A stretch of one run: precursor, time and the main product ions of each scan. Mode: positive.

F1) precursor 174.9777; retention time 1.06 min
m/z;intensità [%]
156.9621;100
140.9597;85
138.9491;62
139.9542;48
134.9426;44
157.9598;44
133.0760;38
138.9952;38
120.9547;37
133.9753;36
113.9589;34
122.9445;33
166.0305;32
96.9377;31
117.9342;29
132.8993;26
116.9830;23
98.9349;18
108.9749;17
97.9692;6

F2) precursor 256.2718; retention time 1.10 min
m/z;intensità [%]
122.0681;100
217.9348;83
105.0020;78
127.9649;78
160.0864;76
183.9142;73
195.9097;73
199.1461;73
200.9189;66
136.9148;64
186.0418;63
148.1107;61
236.9436;61
216.9378;59
219.0300;56
198.9468;49
212.9170;47
199.9390;46
115.9671;42
203.1743;42
98.9766;39
203.1544;39
234.9456;37

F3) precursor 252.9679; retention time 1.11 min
m/z;intensità [%]
198.9289;100
234.9499;97
216.9410;80
208.9281;36
125.0569;34
191.9353;34
214.9577;32
200.9619;32
237.9618;32
211.0537;31
248.9514;31
165.8948;30
218.9358;30
153.1401;29
146.9142;28
73.0245;28
148.9476;28
235.9245;28
170.9652;27
180.9303;27
182.9841;27
123.0773;26
101.9429;25
237.7285;25
201.9251;24
136.9148;24
184.9684;24
195.1082;21

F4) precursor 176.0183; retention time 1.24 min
m/z;intensità [%]
156.9635;100
138.9632;47
122.9475;37
105.9484;32
116.9767;30
133.9824;29
111.0123;29
120.9446;27
158.9527;27
140.9591;27
92.9054;25
174.1102;25
113.9633;24
141.1176;24
124.0773;23
134.9402;23
168.9543;22
150.9583;19

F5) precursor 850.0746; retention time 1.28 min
m/z;intensità [%]
807.9949;100
539.3596;26
720.6367;26
672.6866;23
673.6936;22
718.6345;17
707.7277;17
150.0426;16
685.1639;15
661.8848;14
655.9227;14
815.7543;13
782.6045;10
810.3459;9
660.8099;8
676.9832;7
672.9912;6
662.7094;5
172.9749;3

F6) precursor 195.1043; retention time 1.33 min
m/z;intensità [%]
156.9591;100
138.9519;82
174.9727;68
122.9471;43
116.9272;42
153.9491;39
120.9492;37
132.0794;37
104.9551;37
157.0190;37
154.9855;36
166.9630;34
136.9288;31
136.9754;31
109.9600;28
106.0754;25
108.9522;25
139.9544;5

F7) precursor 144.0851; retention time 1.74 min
m/z;intensità [%]
115.0545;100
117.0573;56
128.0515;35
129.0522;35
116.0565;34
118.0704;32
91.0546;30
128.0796;30
142.0688;22
116.9313;20
103.0571;12

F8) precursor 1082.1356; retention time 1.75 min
m/z;intensità [%]
161.1068;100
144.0819;85
145.0895;20
900.5784;17
162.1274;14
59.0780;14
157.0836;14
922.0397;12
917.6633;11
107.8620;10
885.4299;6
921.9760;5
910.8329;5
1018.2595;3
536.6951;2

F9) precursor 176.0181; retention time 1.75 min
m/z;intensità [%]
156.9623;100
138.9518;48
158.9776;22
120.9402;20
127.0051;20
140.9552;19
153.9932;17
159.9527;16
157.9603;16
122.9491;15
88.9816;14
120.9553;14
166.9627;14
139.9471;14
134.9400;13

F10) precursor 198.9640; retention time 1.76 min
m/z;intensità [%]
156.9628;100
138.9528;58
174.9725;55
120.9424;40
116.9313;36
188.9741;36
152.9577;34
126.0425;33
187.1127;30
130.9425;29
120.9577;28
51.9173;27
176.9763;27
100.9405;27
150.9703;27
134.9446;25
122.9491;25
166.1280;25
136.9775;24
117.9299;22
158.9650;16
150.9874;8

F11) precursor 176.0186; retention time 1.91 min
m/z;intensità [%]
156.9633;100
138.9509;87
158.9676;68
154.9556;41
139.9519;41
124.9834;39
157.9579;36
122.9460;34
142.9861;32
140.9549;31
106.9957;29
138.9679;28
168.9567;28
84.9194;26
120.9461;24
158.9475;21
128.9709;19
139.1337;16

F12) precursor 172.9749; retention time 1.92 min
m/z;intensità [%]
138.9493;100
134.9431;68
156.9588;54
116.9314;54
106.9524;42
138.9657;40
104.9937;34
114.9747;34
131.0041;34
97.0868;31
150.0163;31
94.0187;28
139.9472;28
101.0826;26
128.9890;26
135.9384;26
116.9658;25
111.0143;24
118.9328;24
126.9514;24
106.9936;23
130.0059;23
119.0501;22
124.9701;14
70.0917;4

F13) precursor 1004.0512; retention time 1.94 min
m/z;intensità [%]
943.9946;100
944.9809;48
412.4199;40
945.4677;26
751.6803;23
813.7488;22
841.6163;22
947.0105;21
998.1958;19
972.9344;4

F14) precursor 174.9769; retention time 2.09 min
m/z;intensità [%]
138.9505;100
174.9745;85
158.9693;68
156.9601;60
116.9744;53
122.9535;47
90.9734;43
97.9616;40
134.9816;40
110.0075;39
106.9585;36
140.9569;36
151.0290;36
154.9258;35
120.9416;34
117.0777;33
134.9423;33
140.9756;33
156.9887;31
146.9647;30
157.9779;28
106.9915;27
126.9670;26
128.9550;25
116.9313;22
130.9767;21
77.9469;16
138.9882;16

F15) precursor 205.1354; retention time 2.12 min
m/z;intensità [%]
120.9491;100
138.9637;53
120.9820;45
122.9495;44
125.9488;41
146.9775;41
100.9346;40
100.9486;40
104.9550;39
139.9591;38
124.0064;37
136.9823;37
138.9859;37
156.9740;36
104.9367;34
180.9945;34
116.9271;31
168.9258;31
147.9630;30
119.0176;29
128.9100;29
175.9798;29
148.9354;11

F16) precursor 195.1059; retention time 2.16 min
m/z;intensità [%]
174.9715;100
156.9608;48
192.9873;40
134.9401;38
142.9845;37
124.0485;29
138.9508;28
174.9147;27
176.9369;27
136.9218;26

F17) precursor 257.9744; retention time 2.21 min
m/z;intensità [%]
152.9505;100
164.9375;49
216.9261;45
234.9412;43
210.8774;42
140.9923;40
212.9171;39
240.9493;39
192.9403;37
123.0773;36
208.9310;35
116.9444;32
234.9656;32
200.9280;30
158.9402;28
166.9579;28
174.9885;28
218.9358;27
196.0574;25
239.9494;24
198.9193;22
219.0654;22
220.9193;19
213.9435;15
249.9669;11
217.0434;9

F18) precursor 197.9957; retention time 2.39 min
m/z;intensità [%]
138.9516;100
156.9666;49
175.9681;46
174.9734;44
158.9676;41
142.9845;34
122.9469;31
116.9282;31
121.9537;29
110.0999;26
134.9425;24
166.9604;24
139.0493;23
157.9756;22
172.9958;22
125.8930;21
176.9760;21
136.9754;20
106.9916;19
116.9745;18
120.9513;17
179.9598;14
94.1038;4

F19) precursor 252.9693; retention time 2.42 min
m/z;intensità [%]
234.9533;100
236.9460;31
216.9392;30
242.9244;22
161.0953;21
115.0879;20
164.9247;20
196.9222;20
198.9286;19
134.9424;19
199.9333;18
199.9136;17
133.9570;16
181.9464;16
219.0801;16
107.0884;15
217.9297;15
156.9690;15
202.9445;14
119.0154;13
163.1073;12
119.0719;9
237.9280;8
200.0515;4

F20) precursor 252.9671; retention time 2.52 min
m/z;intensità [%]
216.9386;100
198.9328;88
234.9520;43
156.9864;41
232.8833;37
168.9309;36
195.9403;35
185.9305;34
138.9625;33
164.9681;32
208.9252;32
183.9097;31
236.9466;31
98.9746;29
139.9473;29
202.8963;29
218.9210;29
165.9025;28
178.9173;26
207.9338;25
129.0727;24
151.0047;21
237.8758;21
171.0250;20
196.0462;20
235.9489;19
163.8121;16
235.0448;9

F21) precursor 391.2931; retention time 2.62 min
m/z;intensità [%]
149.0227;100
301.8738;52
311.9362;50
288.8965;49
219.9559;48
300.8925;43
220.8719;41
256.8642;41
270.8324;41
324.9238;41
121.0323;40
268.8707;37
325.8753;33
268.9131;32
345.1995;32
377.8654;32
272.8802;31
389.3059;31
123.1170;28
303.1824;27
389.2313;26
235.0265;24
331.1782;22
331.8958;21
279.8748;11
338.6559;10

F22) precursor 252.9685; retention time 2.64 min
m/z;intensità [%]
198.9308;100
234.9510;97
216.9367;62
167.8823;46
191.9131;45
164.9860;42
252.9714;40
120.9535;39
200.9195;39
137.1291;38
208.0257;36
86.9303;35
133.9316;35
160.8780;34
125.9331;33
122.9668;31
101.9469;29
228.1272;29
141.9771;28
158.9250;28
135.9431;28
160.9168;26
230.8921;25
151.0096;23
218.9451;22
235.9366;22
163.1021;12

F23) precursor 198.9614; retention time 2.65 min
m/z;intensità [%]
156.9630;100
134.9385;62
120.9545;61
138.9540;59
112.9456;40
168.9700;40
174.9698;37
158.9651;36
116.9305;35
121.9580;34
146.9743;33
135.9476;32
175.9902;32
122.9436;28
166.9602;27
176.9738;26
192.9760;26
156.9140;25
141.0040;24
170.9650;24
106.9874;23
137.9156;22
105.0671;19
139.9519;16
113.9653;15

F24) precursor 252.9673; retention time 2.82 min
m/z;intensità [%]
198.9274;100
208.9214;61
216.9407;59
224.9247;57
217.9324;49
230.9282;47
182.9166;45
156.9755;39
234.9537;36
122.9932;35
141.9177;35
174.0443;35
235.9490;34
212.9284;33
138.9670;32
199.9176;32
197.9176;31
200.9248;31
100.9805;31
120.9534;31
130.9266;31
177.8990;30
166.9602;28
195.9095;28
105.0018;26
109.0622;25
183.9140;24
91.9345;19

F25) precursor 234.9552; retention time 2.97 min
m/z;intensità [%]
122.9756;100
216.9405;96
223.9408;88
194.9093;85
152.9577;84
150.9655;79
198.9375;69
168.9851;66
218.9297;66
232.9622;66
212.9604;64
224.9188;63
194.9552;61
197.0394;57
154.9357;55
155.9184;55
171.0457;55
182.9813;54
150.9166;52
176.9102;52
184.9682;52
113.9653;51
215.9517;51
143.0367;49
200.9278;49
146.9671;45
213.9287;45
178.9279;40

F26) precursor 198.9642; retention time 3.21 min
m/z;intensità [%]
156.9625;100
138.9529;75
134.9448;41
106.0815;38
138.9771;38
110.0059;37
163.9650;34
106.9939;34
168.9620;33
169.0758;32
135.0419;30
138.9682;29
116.9315;27
120.9546;27
128.9597;27
140.9578;27
158.9703;27
175.9758;26
177.2017;26
174.9821;25
120.9382;23
121.1002;22
157.9555;20
115.9414;18
139.9614;17

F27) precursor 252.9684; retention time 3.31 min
m/z;intensità [%]
198.9301;100
234.9514;69
200.9474;49
235.9455;43
216.9415;40
236.9555;40
134.9469;39
180.9140;39
234.8920;37
208.9246;34
174.9803;33
179.9222;33
206.0923;33
140.9165;31
120.9533;30
181.9246;30
199.9204;28
218.9207;28
144.0500;27
183.9058;25
217.9441;25
167.9182;21
187.9521;15
236.2636;13
235.0140;11
217.7767;8
203.9265;7

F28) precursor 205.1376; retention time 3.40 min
m/z;intensità [%]
120.9542;100
109.9432;52
142.9891;48
156.9679;41
128.9596;38
143.0795;37
164.9654;35
124.9589;34
138.9627;34
156.9988;31
97.9673;29
194.9079;28
106.9730;22
176.9764;22
174.9830;6

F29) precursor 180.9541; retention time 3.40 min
m/z;intensità [%]
97.9699;100
138.9131;59
106.9668;47
149.9572;46
140.9533;41
120.9819;40
111.0101;36
115.9670;36
137.0778;36
110.9660;35
146.9550;33
119.0414;32
156.0451;31
159.9729;29
119.9551;28
121.9536;24
152.9528;24

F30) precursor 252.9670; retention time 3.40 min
m/z;intensità [%]
234.9483;100
198.9261;38
165.8998;29
158.9249;29
222.9560;26
105.0671;24
218.9370;24
216.9389;23
176.9049;22
242.8931;22
156.9739;20
136.9194;19
166.9551;19
184.9682;19
187.9195;17
208.9308;16
192.0785;15
193.0894;15
198.9943;15
119.0870;15
163.1122;15
236.9342;14
103.0511;13
226.7942;12
183.9275;10
233.0047;10
189.9138;9

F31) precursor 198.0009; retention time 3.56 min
m/z;intensità [%]
138.9591;100
158.9689;63
174.9723;59
140.9559;58
120.9512;54
156.9658;48
157.9704;44
105.0671;36
120.9250;36
173.0114;34
116.9464;33
119.8919;33
116.0891;32
121.9536;32
116.9292;30
122.9483;30
112.9350;29
152.9602;29
166.9679;29
118.9154;27
108.0295;26
139.9354;21

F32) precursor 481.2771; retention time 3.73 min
m/z;intensità [%]
279.1126;100
129.0999;83
285.0157;83
324.9164;81
120.0838;78
368.1364;78
213.0592;76
296.8871;71
368.4228;67
253.1328;66
387.8579;66
325.0887;64
362.2979;64
270.1645;60
379.9417;59
344.7889;55
251.1228;52
277.1576;52
288.8490;52
398.8511;52
269.0305;50
376.8444;48
439.0730;34
96.0248;10

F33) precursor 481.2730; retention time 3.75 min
m/z;intensità [%]
334.6530;100
379.3364;90
203.9549;88
414.8439;72
261.1399;70
320.0660;70
368.7702;70
447.8533;70
311.1734;68
468.8116;68
406.8522;65
248.0945;63
399.8491;63
309.0984;58
362.8585;58
418.0729;58
442.8676;58
190.0563;57
261.0948;57
319.9307;55
454.9531;55
245.9923;53
437.2271;52
369.2673;48
281.1411;45
317.2238;45
479.2505;42
442.8299;38

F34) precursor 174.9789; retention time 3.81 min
m/z;intensità [%]
138.9493;100
120.9514;71
156.9646;71
139.0471;40
120.9251;38
150.9535;35
122.9559;34
154.9756;34
174.9753;33
157.9556;30
136.9382;23
157.0090;8

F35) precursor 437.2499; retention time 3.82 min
m/z;intensità [%]
191.0925;100
265.1179;96
384.2138;94
136.0731;92
115.0880;88
355.8379;87
380.3807;85
269.0635;81
154.0602;79
320.8826;79
323.1255;79
306.1459;77
314.8574;77
390.8274;75
137.0733;69
358.1808;69
240.1314;67
373.8411;67
315.8046;65
364.9512;62
376.7483;58
264.2339;52
166.0872;48
341.1330;48
351.1641;44
421.2418;42
323.9274;40
418.0250;38

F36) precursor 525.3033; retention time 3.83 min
m/z;intensità [%]
473.4481;100
252.9969;92
109.0270;90
324.8630;90
359.2212;88
366.2413;88
318.1006;82
448.2376;80
396.2840;78
513.7675;69
474.8479;67
495.2781;67
301.1552;65
260.0576;63
380.9127;63
489.8273;61
321.9245;57
231.1797;53
255.1574;49
368.8742;49
225.8992;47
448.1491;47
457.4026;47
413.2774;43
492.8052;41
296.8772;39
224.0394;31
295.7364;12

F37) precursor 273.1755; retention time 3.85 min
m/z;intensità [%]
184.1107;100
169.0837;49
185.1138;46
271.0652;45
200.9337;41
252.9779;40
124.9502;39
134.9471;39
207.1226;39
158.9277;38
198.9297;36
221.0910;35
188.9717;33
215.9014;33
226.9204;33
230.9255;33
195.1028;32
226.0907;32
243.0269;32
186.1152;31
251.9185;28
216.9379;27
256.1662;27
199.1350;24
234.9508;24
231.1010;20
158.9854;8

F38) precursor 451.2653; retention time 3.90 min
m/z;intensità [%]
253.9566;100
375.2849;96
291.1604;91
165.0216;85
296.0439;83
294.8910;81
355.1505;81
288.8488;79
406.1982;79
114.0800;77
201.1224;77
325.9072;74
431.2259;74
359.8583;72
415.8500;72
290.9397;70
318.8495;70
391.9055;70
403.1913;70
434.1281;70
324.8696;66
338.8936;66
307.8716;64
238.8804;62
237.0689;60
378.8444;60
224.1046;55
401.0082;53

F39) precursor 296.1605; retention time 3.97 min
m/z;intensità [%]
185.1168;100
245.9520;56
196.9752;52
196.0350;50
210.8859;47
255.9016;45
228.0880;42
169.1172;41
238.8990;41
122.1142;40
278.0829;38
236.9588;37
279.0529;35
254.2169;34
130.0672;33
91.0551;31
137.1338;31
155.0523;30
241.9016;30
109.0997;26
259.9162;16

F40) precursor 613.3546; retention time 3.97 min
m/z;intensità [%]
353.6932;100
334.1620;91
532.9902;88
544.2515;78
477.0880;75
503.8230;75
452.0164;73
495.9156;71
586.2594;71
282.9196;68
345.8431;68
463.8394;68
611.2861;64
239.0436;63
454.7414;63
199.0674;56
513.7760;54
428.8448;53
451.0310;53
466.8018;53
460.3311;51
286.1796;47
430.8543;42
611.3403;24
504.7616;19

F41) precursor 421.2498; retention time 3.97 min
m/z;intensità [%]
112.0864;100
195.0859;88
302.0778;83
336.3741;83
261.1048;82
310.8087;78
272.0981;68
338.8573;67
339.1908;67
227.1361;65
419.1973;65
176.9103;63
295.1955;63
419.2968;62
290.2545;57
340.8717;57
377.8652;57
127.0838;55
258.0808;55
286.0920;53
303.9139;52
241.1624;50
329.8429;50
419.2625;50
362.8930;48
324.9201;47
358.8550;47
368.9044;47

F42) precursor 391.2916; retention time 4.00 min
m/z;intensità [%]
149.0234;100
352.3728;33
251.8675;31
149.0470;30
211.0158;30
219.9733;30
310.8821;28
352.8624;28
289.3632;27
229.1380;26
259.7716;26
270.1152;25
333.0675;25
185.1143;24
331.1524;24
303.1889;23
164.9244;22
223.9734;22
253.1041;22
351.8724;22
343.1866;21
389.1640;20
207.0305;19
364.2626;19
389.2464;19
302.8632;17
347.9001;17
368.8773;17

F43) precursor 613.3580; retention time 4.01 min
m/z;intensità [%]
167.0631;100
120.9753;90
356.8218;84
537.6734;84
503.7291;83
425.8124;81
503.8720;78
489.7563;76
535.7921;76
365.1485;71
509.9574;67
579.0338;67
177.1115;66
268.1856;64
413.2750;64
445.1242;64
550.7667;64
594.2717;62
457.9982;59
611.3746;59
549.3056;57
611.4386;55
417.1947;53
496.9621;53
541.2190;53
497.8543;50
455.1488;48
569.1813;48

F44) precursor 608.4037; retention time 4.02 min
m/z;intensità [%]
565.8339;100
280.1477;89
177.1115;86
467.5373;84
53.9941;83
134.0906;78
349.0223;70
179.1143;66
135.1019;64
530.9794;64
452.8376;62
509.9574;61
185.1090;59
347.1434;59
445.1914;59
133.0864;58
468.8724;58
532.7925;58
520.9694;55
405.8736;53
181.0989;52
525.7640;52
366.9344;50
562.8363;50
185.1631;48
441.8089;48
340.9047;45
373.0790;45

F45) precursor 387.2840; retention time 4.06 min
m/z;intensità [%]
205.1312;100
178.1197;24
206.1328;17
179.1269;5
207.1348;5
297.8685;4
56.8926;3
109.9431;3
196.1323;3
336.1621;3
121.1044;3
175.0619;2
164.9167;2
180.1198;2
104.0312;2
359.0507;2
198.9155;2
228.0276;2
94.9376;2
158.9047;2
255.9969;2
385.1069;2
100.9765;2
141.9461;2
205.0507;2
348.8622;2
224.1313;2
387.2855;2

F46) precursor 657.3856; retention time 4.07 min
m/z;intensità [%]
228.1343;100
297.1355;77
178.1113;60
415.2250;57
465.8128;56
243.0977;51
298.1204;50
315.1343;50
396.2052;49
406.4188;49
246.1390;48
269.1478;48
508.2801;48
397.1921;46
270.1177;44
285.1633;44
316.1433;44
346.2055;44
478.9717;44
642.3318;43
618.0555;41
505.8259;40
394.9531;39
531.4056;38
242.1274;36
506.1706;36
415.1967;35
651.8044;35

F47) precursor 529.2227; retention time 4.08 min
m/z;intensità [%]
321.1232;100
338.1505;30
322.1214;27
321.3099;19
277.1287;18
484.1868;15
292.1484;13
376.9368;12
136.0799;11
426.8394;11
293.1538;10
232.0970;10
422.0215;10
504.2201;9
226.9979;9
262.0702;9
287.0317;9
306.1313;9
313.8404;9
211.1430;9
234.0843;9
307.9133;9
120.0728;9
264.1234;9
278.1390;9
362.1612;9
401.7098;9
404.8233;9

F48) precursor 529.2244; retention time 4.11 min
m/z;intensità [%]
321.1246;100
322.1323;48
136.0720;24
484.1879;23
364.9239;22
338.1374;20
359.0356;20
294.1497;19
440.1994;19
442.8425;18
207.1279;18
353.0157;18
119.0434;18
303.1161;18
420.0857;18
395.1746;17
339.1652;17
396.1920;16
133.0898;16
422.1810;16
227.0969;16
249.1049;16
510.6673;16
393.1475;15
495.1486;15
508.7037;15
427.1684;15
428.1810;15

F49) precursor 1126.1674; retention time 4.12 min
m/z;intensità [%]
205.1290;100
943.9950;22
205.0592;20
206.1326;18
852.7667;18
168.0626;17
209.0774;16
357.2051;16
207.1164;15
895.5501;15
905.7101;15
1061.5941;13
208.0943;12
950.2335;12
517.7576;10
945.0012;10
945.0685;10
829.8429;9
205.7838;6
783.7451;3

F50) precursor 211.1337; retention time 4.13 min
m/z;intensità [%]
157.0536;100
138.9835;73
154.9357;73
138.9624;64
140.0461;64
174.9863;60
145.9747;57
96.9333;56
171.9945;56
193.0977;56
115.9670;53
171.0691;53
139.9660;51
142.9819;49
171.1550;49
192.9456;48
199.0251;47
183.0620;46
196.9612;44
175.0304;43
184.9709;43
113.9929;42
134.9446;42
182.0912;40
122.9447;36
126.9581;31
187.0883;31
194.0807;28

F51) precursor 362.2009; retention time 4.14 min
m/z;intensità [%]
183.1491;100
156.1379;79
336.2024;32
156.1048;18
169.0653;18
183.1078;17
313.0020;17
323.8947;17
294.8603;15
292.8644;15
277.0979;14
157.0512;14
205.1359;14
181.0613;13
107.0862;12
225.1039;12
256.9564;12
259.1113;12
149.9401;12
155.0671;12
129.0183;11
296.8150;11
304.1602;11
347.1470;11
115.0493;10
230.9342;10
269.9125;10
252.0098;9

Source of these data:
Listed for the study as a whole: Acropora, Porites
Instrument: maXis
Sample: method: maXis qTOF positive mode; extract: 70% methanol; transect sample: B; material: coral or algae tissue disc; setting: Starbuck island
Title: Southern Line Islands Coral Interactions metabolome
